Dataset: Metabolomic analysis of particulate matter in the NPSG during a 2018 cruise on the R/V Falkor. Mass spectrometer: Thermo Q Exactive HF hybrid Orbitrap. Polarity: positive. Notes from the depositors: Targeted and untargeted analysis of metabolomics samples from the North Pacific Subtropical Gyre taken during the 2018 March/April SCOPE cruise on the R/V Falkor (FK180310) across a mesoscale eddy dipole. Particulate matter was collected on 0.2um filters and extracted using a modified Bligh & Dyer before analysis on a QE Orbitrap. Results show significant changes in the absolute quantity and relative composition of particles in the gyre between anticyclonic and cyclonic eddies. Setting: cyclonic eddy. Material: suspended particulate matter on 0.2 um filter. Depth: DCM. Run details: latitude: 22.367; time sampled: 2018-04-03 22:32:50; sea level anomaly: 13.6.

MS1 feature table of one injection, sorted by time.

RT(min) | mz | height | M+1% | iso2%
1.14 | 310.186 | 4.8e4 | - | -
1.14 | 294.155 | 4.6e4 | - | -
1.20 | 281.174 | 7.1e4 | - | -
1.20 | 336.238 | 5.7e4 | - | -
1.20 | 184.097 | 5.7e4 | - | -
1.22 | 285.030 | 7.1e4 | - | -
1.22 | 411.989 | 5.2e4 | - | -
1.23 | 335.190 | 6.5e4 | - | -
1.23 | 309.168 | 6.3e4 | - | -
1.23 | 111.067 | 5.9e4 | - | -
1.23 | 161.132 | 5.8e4 | - | -
1.23 | 396.223 | 4.9e4 | - | -
1.26 | 112.087 | 5.1e4 | - | -
1.28 | 295.115 | 4.3e4 | - | -
1.33 | 184.105 | 5.6e4 | - | -
1.36 | 319.195 | 7.4e4 | - | -
1.36 | 87.056 | 5.2e4 | - | -
1.36 | 294.155 | 5.1e4 | - | -
1.38 | 123.007 | 8.3e4 | - | -
1.38 | 381.231 | 6.2e4 | - | -
1.38 | 330.228 | 5.4e4 | - | -
1.38 | 164.107 | 5.3e4 | - | -
1.38 | 359.168 | 5.2e4 | - | -
1.38 | 127.112 | 4.6e4 | - | -
1.39 | 198.113 | 5.9e4 | - | -
1.39 | 142.123 | 5.6e4 | - | -
1.41 | 278.211 | 7.1e4 | - | -
1.41 | 339.179 | 5.9e4 | - | -
1.41 | 464.286 | 5.7e4 | - | -
1.41 | 374.254 | 5.5e4 | - | -
1.41 | 228.131 | 5.0e4 | - | -
1.41 | 135.067 | 4.8e4 | - | -
1.44 | 71.050 | 4.9e4 | - | -
1.45 | 243.207 | 5.3e4 | - | -
1.47 | 365.237 | 6.4e4 | - | -
1.47 | 221.154 | 5.3e4 | - | -
1.47 | 143.107 | 4.7e4 | - | -
1.48 | 318.155 | 7.4e4 | - | -
1.48 | 317.160 | 5.4e4 | - | -
1.48 | 379.216 | 5.0e4 | - | -
1.50 | 315.142 | 6.1e4 | - | -
1.55 | 352.233 | 2.0e5 | - | -
1.55 | 157.086 | 1.9e5 | - | -
1.55 | 378.309 | 1.0e5 | - | -
1.55 | 292.212 | 8.2e4 | - | -
1.55 | 331.175 | 8.0e4 | - | -
1.55 | 388.233 | 7.4e4 | - | -
1.55 | 323.147 | 7.4e4 | - | -
1.55 | 281.174 | 6.2e4 | - | -
1.55 | 214.107 | 5.9e4 | - | -
1.55 | 140.143 | 5.5e4 | - | -
1.55 | 198.113 | 5.4e4 | - | -
1.56 | 392.228 | 3.0e5 | 19 | -
1.56 | 376.233 | 2.7e5 | - | -
1.56 | 353.157 | 1.7e5 | - | -
1.56 | 114.063 | 1.7e5 | - | -
1.56 | 432.238 | 1.6e5 | - | -
1.56 | 415.212 | 1.4e5 | - | -
1.56 | 341.104 | 1.2e5 | - | -
1.56 | 318.228 | 1.0e5 | - | -
1.56 | 251.164 | 8.8e4 | - | -
1.56 | 172.116 | 8.7e4 | - | -
1.56 | 265.105 | 8.2e4 | - | -
1.56 | 329.195 | 7.9e4 | - | -
1.56 | 271.190 | 7.5e4 | - | -
1.56 | 366.249 | 7.2e4 | - | -
1.56 | 269.211 | 7.0e4 | - | -
1.56 | 147.984 | 7.0e4 | - | -
1.56 | 448.254 | 6.9e4 | - | -
1.56 | 167.118 | 6.3e4 | - | -
1.56 | 330.227 | 6.3e4 | - | -
1.56 | 424.254 | 6.0e4 | - | -
1.56 | 256.154 | 5.9e4 | - | -
1.56 | 362.254 | 5.3e4 | - | -
1.58 | 119.069 | 9.0e4 | - | -
1.58 | 111.067 | 6.4e4 | - | -
1.58 | 73.532 | 5.5e4 | - | -
1.58 | 149.082 | 5.4e4 | - | -
1.58 | 310.186 | 5.1e4 | - | -
1.61 | 231.116 | 1.1e5 | - | -
1.61 | 309.206 | 7.0e4 | - | -
1.61 | 267.196 | 6.8e4 | - | -
1.61 | 151.148 | 6.4e4 | - | -
1.61 | 427.231 | 6.3e4 | - | -
1.61 | 161.132 | 6.2e4 | - | -
1.63 | 318.112 | 1.2e5 | - | -
1.63 | 253.180 | 9.7e4 | - | -
1.63 | 295.190 | 9.7e4 | - | -
1.63 | 259.148 | 9.4e4 | - | -
1.63 | 158.027 | 9.0e4 | - | -
1.63 | 358.260 | 6.7e4 | - | -
1.63 | 141.001 | 6.5e4 | - | -
1.63 | 227.091 | 5.5e4 | - | -
1.64 | 324.202 | 3.0e5 | - | -
1.64 | 285.131 | 2.3e5 | - | -
1.64 | 192.138 | 1.4e5 | - | -
1.64 | 272.186 | 1.4e5 | - | -
1.64 | 308.207 | 1.3e5 | - | -
1.64 | 98.985 | 8.6e4 | - | -
1.64 | 300.217 | 7.7e4 | - | -
1.64 | 339.179 | 6.5e4 | - | -
1.64 | 259.118 | 6.4e4 | - | -
1.66 | 228.196 | 2.7e5 | - | -
1.66 | 255.159 | 2.1e5 | - | -
1.66 | 316.212 | 1.7e5 | - | -
1.66 | 239.164 | 1.1e5 | - | -
1.66 | 342.265 | 7.1e4 | - | -
1.66 | 265.143 | 6.6e4 | - | -
1.66 | 381.189 | 5.5e4 | - | -
1.66 | 250.178 | 5.5e4 | - | -
1.67 | 241.105 | 1.6e5 | - | -
1.67 | 169.122 | 1.2e5 | - | -
1.67 | 264.180 | 1.1e5 | - | -
1.67 | 183.138 | 1.1e5 | - | -
1.67 | 209.154 | 1.1e5 | - | -
1.67 | 311.221 | 7.9e4 | - | -
1.67 | 358.222 | 7.6e4 | - | -
1.67 | 205.122 | 7.0e4 | - | -
1.67 | 357.152 | 6.5e4 | - | -
1.67 | 391.284 | 6.4e4 | - | -
1.67 | 184.097 | 5.4e4 | - | -
1.69 | 207.138 | 9.4e4 | - | -
1.69 | 288.217 | 7.4e4 | - | -
1.69 | 235.133 | 6.5e4 | - | -
1.69 | 103.087 | 6.0e4 | - | -
1.69 | 228.131 | 5.3e4 | - | -
1.70 | 95.050 | 1.5e5 | - | -
1.70 | 163.133 | 7.9e4 | - | -
1.70 | 243.159 | 7.2e4 | - | -
1.70 | 278.196 | 6.3e4 | - | -
1.72 | 220.133 | 9.9e4 | - | -
1.72 | 222.149 | 7.8e4 | - | -
1.72 | 223.169 | 6.3e4 | - | -
1.72 | 363.221 | 6.1e4 | - | -
1.72 | 418.176 | 6.0e4 | - | -
1.73 | 171.149 | 3.3e5 | - | -
1.73 | 177.127 | 1.4e5 | - | -
1.73 | 520.332 | 8.4e4 | - | -
1.75 | 476.306 | 1.8e5 | - | -
1.75 | 161.096 | 1.1e5 | - | -
1.75 | 105.045 | 6.4e4 | - | -
1.75 | 322.222 | 5.2e4 | - | -
1.76 | 155.107 | 3.3e5 | - | -
1.76 | 274.201 | 1.2e5 | - | -
1.76 | 290.269 | 6.7e4 | - | -
1.76 | 462.271 | 6.6e4 | - | -
1.76 | 424.254 | 6.1e4 | - | -
1.78 | 194.154 | 1.4e5 | - | -
1.78 | 336.238 | 6.5e4 | - | -
1.78 | 243.207 | 6.4e4 | - | -
1.78 | 119.090 | 5.6e4 | - | -
1.78 | 397.184 | 5.6e4 | - | -
1.79 | 193.144 | 1.3e5 | - | -
1.79 | 289.248 | 1.1e5 | - | -
1.79 | 147.092 | 5.2e4 | - | -
1.81 | 266.173 | 2.2e5 | - | -
1.81 | 99.092 | 2.1e5 | - | -
1.81 | 163.148 | 5.5e4 | - | -
1.81 | 113.071 | 4.8e4 | - | -
1.83 | 190.032 | 2.7e5 | - | -
1.83 | 180.175 | 6.3e4 | - | -
1.84 | 327.201 | 1.3e5 | - | -
1.84 | 207.059 | 1.2e5 | - | -
1.84 | 124.112 | 1.0e5 | - | -
1.89 | 140.079 | 4.9e4 | - | -
1.90 | 149.096 | 1.6e5 | - | -
1.90 | 385.110 | 1.2e5 | - | -
1.90 | 154.123 | 1.1e5 | - | -
1.90 | 128.071 | 7.0e4 | - | -
1.90 | 365.237 | 6.7e4 | - | -
1.90 | 167.143 | 6.6e4 | - | -
1.90 | 202.922 | 5.9e4 | - | -
1.92 | 212.164 | 3.3e5 | - | -
1.92 | 230.175 | 2.3e5 | - | -
1.92 | 185.117 | 1.8e5 | - | -
1.92 | 143.107 | 8.4e4 | - | -
1.92 | 252.157 | 8.3e4 | - | -
1.92 | 366.249 | 7.3e4 | - | -
1.92 | 221.154 | 5.4e4 | - | -
1.93 | 399.911 | 2.5e5 | - | -
1.93 | 397.912 | 2.4e5 | - | -
1.93 | 302.196 | 2.0e5 | - | -
1.93 | 192.160 | 1.2e5 | - | -
1.93 | 228.159 | 9.9e4 | - | -
1.93 | 358.260 | 9.8e4 | - | -
1.93 | 147.931 | 9.3e4 | - | -
1.93 | 73.077 | 7.0e4 | - | -
1.93 | 309.168 | 6.1e4 | - | -
1.95 | 362.254 | 6.0e4 | - | -
1.97 | 85.065 | 9.1e4 | - | -
1.97 | 322.222 | 6.2e4 | - | -
1.98 | 173.117 | 8.5e4 | - | -
1.98 | 140.107 | 7.3e4 | - | -
2.00 | 167.107 | 2.9e5 | - | -
2.00 | 117.103 | 2.0e5 | - | -
2.00 | 213.149 | 1.7e5 | - | -
2.00 | 152.107 | 1.5e5 | - | -
2.00 | 344.207 | 8.4e4 | - | -
2.00 | 323.147 | 7.3e4 | - | -
2.00 | 228.131 | 7.3e4 | - | -
2.00 | 127.112 | 7.0e4 | - | -
2.00 | 374.254 | 7.0e4 | - | -
2.01 | 171.102 | 3.5e5 | - | -
2.01 | 135.102 | 1.4e5 | - | -
2.01 | 192.102 | 1.1e5 | - | -
2.01 | 339.244 | 9.3e4 | - | -
2.01 | 207.102 | 9.0e4 | - | -
2.01 | 392.264 | 8.9e4 | - | -
2.01 | 216.123 | 8.0e4 | - | -
2.01 | 169.050 | 7.2e4 | - | -
2.01 | 434.275 | 7.1e4 | - | -
2.01 | 158.118 | 7.0e4 | - | -
2.01 | 281.174 | 5.9e4 | - | -
2.03 | 198.149 | 3.4e5 | - | -
2.03 | 226.144 | 3.3e5 | - | -
2.03 | 217.106 | 1.9e5 | - | -
2.03 | 133.086 | 1.4e5 | - | -
2.03 | 301.126 | 1.1e5 | - | -
2.03 | 153.127 | 8.4e4 | - | -
2.03 | 110.097 | 6.9e4 | - | -
2.03 | 167.118 | 6.7e4 | - | -
2.04 | 210.160 | 2.4e5 | - | -
2.04 | 93.070 | 1.8e5 | - | -
2.04 | 216.160 | 1.6e5 | - | -
2.04 | 225.123 | 1.2e5 | - | -
2.04 | 135.117 | 1.2e5 | - | -
2.04 | 261.133 | 9.9e4 | - | -
2.04 | 258.170 | 7.8e4 | - | -
2.04 | 128.107 | 7.3e4 | - | -
2.04 | 181.134 | 6.2e4 | - | -
2.04 | 237.911 | 6.0e4 | - | -
2.06 | 165.091 | 3.2e5 | - | -
2.06 | 286.128 | 2.7e5 | - | -
2.06 | 119.086 | 2.5e5 | - | -
2.06 | 107.086 | 2.4e5 | - | -
2.06 | 187.144 | 2.2e5 | - | -
2.06 | 199.097 | 2.2e5 | - | -
2.06 | 264.144 | 2.0e5 | - | -
2.06 | 201.112 | 2.0e5 | - | -
2.06 | 151.087 | 2.0e5 | - | -
2.06 | 242.139 | 1.8e5 | - | -
2.06 | 154.086 | 1.7e5 | - | -
2.06 | 210.113 | 1.7e5 | - | -
2.06 | 178.086 | 1.6e5 | - | -
2.06 | 167.071 | 1.6e5 | - | -
2.06 | 187.097 | 1.6e5 | - | -
2.06 | 226.107 | 1.5e5 | - | -
2.06 | 227.175 | 1.4e5 | - | -
2.06 | 299.148 | 1.3e5 | - | -
2.06 | 196.097 | 1.3e5 | - | -
2.06 | 227.091 | 1.1e5 | - | -
2.06 | 232.118 | 8.9e4 | - | -
2.06 | 83.050 | 8.7e4 | - | -
2.06 | 315.142 | 8.7e4 | - | -
2.06 | 184.133 | 8.6e4 | - | -
2.06 | 143.070 | 8.4e4 | - | -
2.06 | 268.154 | 8.4e4 | - | -
2.06 | 313.126 | 8.3e4 | - | -
2.06 | 141.054 | 8.2e4 | - | -
2.06 | 123.007 | 7.6e4 | - | -
2.06 | 185.154 | 7.3e4 | - | -
2.06 | 256.154 | 7.2e4 | - | -
2.06 | 137.060 | 7.0e4 | - | -
2.06 | 278.196 | 7.0e4 | - | -
2.06 | 396.223 | 6.5e4 | - | -
2.06 | 149.060 | 6.0e4 | - | -
2.06 | 462.270 | 5.4e4 | - | -
2.07 | 125.071 | 3.4e5 | - | -
2.07 | 153.055 | 3.1e5 | - | -
2.07 | 185.081 | 2.7e5 | - | -
2.07 | 155.070 | 2.1e5 | - | -
2.07 | 169.134 | 2.0e5 | - | -
2.07 | 105.070 | 1.8e5 | - | -
2.07 | 228.123 | 1.5e5 | - | -
2.07 | 121.065 | 1.5e5 | - | -
2.07 | 151.075 | 1.4e5 | - | -
2.07 | 247.167 | 1.2e5 | - | -
2.07 | 202.107 | 1.0e5 | - | -
2.07 | 183.113 | 9.9e4 | - | -
2.07 | 259.118 | 8.5e4 | - | -
2.07 | 240.123 | 7.5e4 | - | -
2.07 | 126.092 | 7.3e4 | - | -
2.07 | 198.113 | 7.3e4 | - | -
2.07 | 214.107 | 7.1e4 | - | -
2.07 | 87.056 | 6.8e4 | - | -
2.07 | 220.118 | 6.7e4 | - | -
2.07 | 142.086 | 6.4e4 | - | -
2.11 | 212.128 | 2.6e5 | - | -
2.11 | 139.086 | 6.6e4 | - | -
2.11 | 119.090 | 6.6e4 | - | -
2.12 | 125.082 | 2.5e5 | - | -
2.12 | 110.072 | 2.2e5 | - | -
2.12 | 163.033 | 1.6e5 | - | -
2.12 | 165.114 | 1.2e5 | - | -
2.12 | 106.065 | 1.1e5 | - | -
2.12 | 111.067 | 6.7e4 | - | -
2.12 | 118.123 | 5.9e4 | - | -
2.14 | 147.092 | 8.3e4 | - | -
2.14 | 218.102 | 7.2e4 | - | -
2.14 | 169.069 | 6.6e4 | - | -
2.14 | 182.032 | 6.0e4 | - | -
2.15 | 89.060 | 2.0e5 | - | -
2.15 | 171.065 | 1.4e5 | - | -
2.15 | 60.064 | 8.2e4 | - | -
2.15 | 165.051 | 5.7e4 | - | -
2.15 | 140.071 | 5.4e4 | - | -
2.17 | 194.085 | 7.7e4 | - | -
2.17 | 184.097 | 7.3e4 | - | -
2.17 | 336.238 | 5.4e4 | - | -
2.18 | 357.098 | 1.5e5 | - | -
2.21 | 319.195 | 5.6e4 | - | -
2.21 | 111.039 | 5.3e4 | - | -
2.23 | 156.102 | 1.5e5 | - | -
2.23 | 110.060 | 1.5e5 | - | -
2.23 | 172.116 | 9.1e4 | - | -
2.23 | 385.221 | 5.2e4 | - | -
2.24 | 197.008 | 1.1e5 | - | -
2.24 | 182.077 | 7.5e4 | - | -
2.24 | 184.133 | 6.6e4 | - | -
2.24 | 87.056 | 5.3e4 | - | -
2.26 | 200.128 | 2.3e5 | - | -
2.26 | 223.094 | 1.6e5 | - | -
2.26 | 225.207 | 1.4e5 | - | -
2.26 | 147.080 | 1.1e5 | - | -
2.26 | 284.149 | 1.0e5 | - | -
2.26 | 183.121 | 9.2e4 | - | -
2.26 | 103.051 | 6.7e4 | - | -
2.26 | 73.532 | 6.2e4 | - | -
2.26 | 140.021 | 6.1e4 | - | -
2.26 | 219.989 | 5.9e4 | - | -
2.27 | 181.031 | 2.2e5 | - | -
2.27 | 131.118 | 2.1e5 | - | -
2.27 | 206.139 | 1.1e5 | - | -
2.27 | 100.025 | 9.8e4 | - | -
2.27 | 297.050 | 8.1e4 | - | -
2.27 | 182.032 | 7.0e4 | - | -
2.27 | 147.931 | 6.5e4 | - | -
2.27 | 149.931 | 6.4e4 | - | -
2.27 | 111.067 | 6.0e4 | - | -
2.29 | 367.094 | 1.9e5 | - | -
2.29 | 448.255 | 5.7e4 | - | -
2.29 | 202.922 | 5.3e4 | - | -
2.30 | 309.041 | 1.8e5 | - | -
2.30 | 73.077 | 1.1e5 | - | -
2.30 | 173.078 | 1.0e5 | - | -
2.30 | 130.134 | 9.8e4 | - | -
2.30 | 103.087 | 8.5e4 | - | -
2.30 | 391.284 | 5.6e4 | - | -
2.30 | 112.087 | 5.6e4 | - | -
2.32 | 164.107 | 8.4e4 | - | -
2.33 | 379.216 | 4.7e4 | - | -
2.35 | 89.071 | 1.1e5 | - | -
2.38 | 339.141 | 5.5e4 | - | -
2.39 | 314.184 | 1.1e5 | - | -
2.39 | 135.097 | 1.1e5 | - | -
2.39 | 192.096 | 6.5e4 | - | -
2.41 | 363.221 | 6.0e4 | - | -
2.41 | 367.173 | 4.6e4 | - | -
2.42 | 151.092 | 1.1e5 | - | -
2.42 | 318.155 | 5.5e4 | - | -
2.42 | 315.190 | 5.2e4 | - | -
2.42 | 216.159 | 4.6e4 | - | -
2.44 | 271.190 | 6.6e4 | - | -
2.44 | 105.045 | 6.0e4 | - | -
2.44 | 161.132 | 5.4e4 | - | -
2.44 | 454.265 | 4.5e4 | - | -
2.46 | 107.050 | 5.1e4 | - | -
2.47 | 336.238 | 5.2e4 | - | -
2.49 | 71.050 | 6.0e4 | - | -
2.49 | 207.124 | 5.6e4 | - | -
2.49 | 381.188 | 5.0e4 | - | -
2.49 | 259.118 | 4.9e4 | - | -
2.50 | 345.190 | 5.9e4 | - | -
2.50 | 144.927 | 5.6e4 | - | -
2.50 | 221.154 | 5.2e4 | - | -
2.50 | 391.284 | 5.2e4 | - | -
2.53 | 335.978 | 5.9e4 | - | -
2.55 | 112.051 | 7.1e4 | - | -
2.55 | 362.254 | 6.1e4 | - | -
2.58 | 97.040 | 1.9e5 | - | -
2.58 | 96.045 | 7.6e4 | - | -
2.59 | 321.211 | 6.0e4 | - | -
2.59 | 343.212 | 4.8e4 | - | -
2.61 | 167.093 | 8.7e4 | - | -
2.61 | 87.056 | 4.8e4 | - | -
2.61 | 401.216 | 4.8e4 | - | -
2.62 | 365.237 | 6.8e4 | - | -
2.68 | 175.039 | 1.1e5 | - | -
2.70 | 131.075 | 1.0e5 | - | -
2.70 | 148.097 | 6.9e4 | - | -
2.70 | 234.064 | 6.7e4 | - | -
2.70 | 235.133 | 5.7e4 | - | -
2.70 | 149.082 | 5.7e4 | - | -
2.70 | 137.107 | 5.6e4 | - | -
2.70 | 207.124 | 4.9e4 | - | -
2.71 | 313.126 | 6.1e4 | - | -
2.73 | 188.128 | 2.7e5 | - | -
2.73 | 367.173 | 6.2e4 | - | -
2.73 | 167.118 | 5.4e4 | - | -
2.73 | 391.284 | 5.0e4 | - | -
